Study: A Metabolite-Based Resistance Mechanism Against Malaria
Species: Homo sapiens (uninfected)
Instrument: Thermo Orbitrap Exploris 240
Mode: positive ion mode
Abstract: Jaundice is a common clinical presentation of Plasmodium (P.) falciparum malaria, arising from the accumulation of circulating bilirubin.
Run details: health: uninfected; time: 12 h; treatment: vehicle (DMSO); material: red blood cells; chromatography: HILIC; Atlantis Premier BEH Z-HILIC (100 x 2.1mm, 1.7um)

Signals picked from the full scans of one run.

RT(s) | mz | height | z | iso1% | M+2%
3 | 616.1757 | 1.8e5 | 1 | 43 | -
9 | 393.3385 | 1.2e5 | 1 | 29 | -
17 | 194.1172 | 2.0e5 | - | - | -
43 | 663.4524 | 1.7e5 | - | - | -
43 | 707.4898 | 9.2e4 | - | - | -
43 | 721.5054 | 7.8e4 | - | - | -
44 | 637.4672 | 4.2e5 | 2 | 71 | -
44 | 593.4410 | 3.5e5 | 2 | 60 | -
44 | 680.4791 | 2.7e5 | 1 | 31 | -
44 | 549.4153 | 2.5e5 | 2 | 76 | -
44 | 579.4256 | 2.4e5 | - | - | -
44 | 527.4020 | 2.1e5 | 2 | 55 | -
44 | 750.4055 | 1.8e5 | 1 | 50 | 47
44 | 747.5323 | 1.7e5 | 2 | 67 | -
44 | 554.1749 | 1.7e5 | - | - | -
44 | 628.1936 | 1.5e5 | - | - | -
44 | 769.5457 | 1.4e5 | - | - | -
44 | 505.3890 | 1.2e5 | - | - | -
45 | 556.4408 | 4.9e5 | 1 | 32 | -
45 | 333.2995 | 4.4e5 | - | - | -
45 | 438.3782 | 4.2e5 | 1 | 18 | -
45 | 659.4801 | 4.1e5 | 2 | 80 | -
45 | 615.4540 | 3.9e5 | 2 | 63 | -
45 | 378.3572 | 3.4e5 | - | - | -
45 | 681.4943 | 3.0e5 | 2 | 91 | -
45 | 703.5062 | 3.0e5 | 2 | 73 | -
45 | 571.4279 | 2.9e5 | 2 | 65 | -
45 | 408.3677 | 2.8e5 | 1 | 24 | -
45 | 725.5195 | 2.5e5 | 2 | 76 | -
45 | 319.2837 | 2.4e5 | - | - | -
45 | 364.3417 | 2.3e5 | 1 | 28 | -
45 | 645.4645 | 2.3e5 | 2 | 67 | -
45 | 623.4514 | 2.2e5 | 2 | 62 | -
45 | 601.4386 | 2.2e5 | 2 | 88 | -
45 | 485.2886 | 2.1e5 | - | - | -
45 | 526.4304 | 1.9e5 | 1 | 39 | -
45 | 496.4201 | 1.9e5 | 1 | 26 | -
45 | 664.4603 | 1.9e5 | - | - | -
45 | 667.4777 | 1.8e5 | 2 | 77 | -
45 | 576.4098 | 1.6e5 | - | - | -
45 | 620.4356 | 1.5e5 | - | - | -
45 | 535.3993 | 1.5e5 | 2 | 79 | -
45 | 689.4910 | 1.4e5 | 2 | 123 | -
45 | 513.3863 | 1.4e5 | 2 | 76 | -
45 | 488.3573 | 1.3e5 | - | - | -
45 | 491.3735 | 1.2e5 | - | - | -
45 | 463.3421 | 1.2e5 | - | - | -
45 | 658.5089 | 1.1e5 | - | - | -
45 | 422.3833 | 1.0e5 | - | - | -
45 | 628.4981 | 1.0e5 | - | - | -
45 | 733.5165 | 9.9e4 | 2 | 89 | -
45 | 406.2429 | 9.4e4 | - | - | -
45 | 755.5295 | 8.9e4 | - | - | -
45 | 548.7267 | 7.6e4 | - | - | -
45 | 791.5588 | 6.9e4 | 2 | 86 | -
45 | 507.3681 | 6.7e4 | - | - | -
46 | 512.4147 | 6.0e5 | 1 | 27 | -
46 | 308.2791 | 4.6e5 | 1 | 26 | -
46 | 600.4670 | 4.3e5 | 1 | 39 | -
46 | 558.4203 | 3.3e5 | - | - | -
46 | 482.4043 | 3.1e5 | 1 | 25 | -
46 | 644.4931 | 3.1e5 | 1 | 26 | -
46 | 557.4125 | 2.7e5 | 2 | 65 | -
46 | 452.3940 | 2.4e5 | 1 | 28 | -
46 | 502.2791 | 2.4e5 | 1 | 48 | 103
46 | 570.4568 | 2.4e5 | 1 | 26 | -
46 | 532.3834 | 2.1e5 | - | - | -
46 | 688.5190 | 1.7e5 | - | - | -
46 | 322.2947 | 1.7e5 | - | - | -
46 | 426.3055 | 1.6e5 | - | - | -
46 | 433.1990 | 1.6e5 | - | - | -
46 | 540.4458 | 1.6e5 | 1 | 37 | -
46 | 484.3470 | 1.6e5 | 1 | 39 | -
46 | 708.4885 | 1.5e5 | - | - | -
46 | 537.3789 | 1.5e5 | - | - | -
46 | 584.4720 | 1.4e5 | - | - | -
46 | 305.2681 | 1.4e5 | - | - | -
46 | 352.3051 | 1.4e5 | - | - | -
46 | 493.3526 | 1.2e5 | - | - | -
46 | 559.3916 | 1.2e5 | - | - | -
46 | 378.2118 | 1.1e5 | - | - | -
46 | 325.2004 | 1.0e5 | - | - | -
46 | 702.5351 | 1.0e5 | - | - | -
46 | 366.2845 | 1.0e5 | - | - | -
46 | 732.5454 | 1.0e5 | - | - | -
46 | 342.2635 | 1.0e5 | - | - | -
46 | 438.3418 | 9.8e4 | - | - | -
46 | 356.2790 | 9.5e4 | - | - | -
46 | 289.2733 | 9.1e4 | - | - | -
46 | 454.3729 | 8.5e4 | - | - | -
46 | 298.2737 | 8.2e4 | - | - | -
46 | 330.2634 | 8.1e4 | - | - | -
46 | 471.3396 | 8.1e4 | - | - | -
46 | 328.2478 | 8.0e4 | - | - | -
46 | 400.3054 | 7.9e4 | - | - | -
46 | 752.5138 | 7.9e4 | - | - | -
46 | 563.0676 | 7.8e4 | 3 | 68 | -
46 | 492.8646 | 7.8e4 | - | - | -
46 | 492.3629 | 7.8e4 | - | - | -
46 | 524.3598 | 7.6e4 | - | - | -
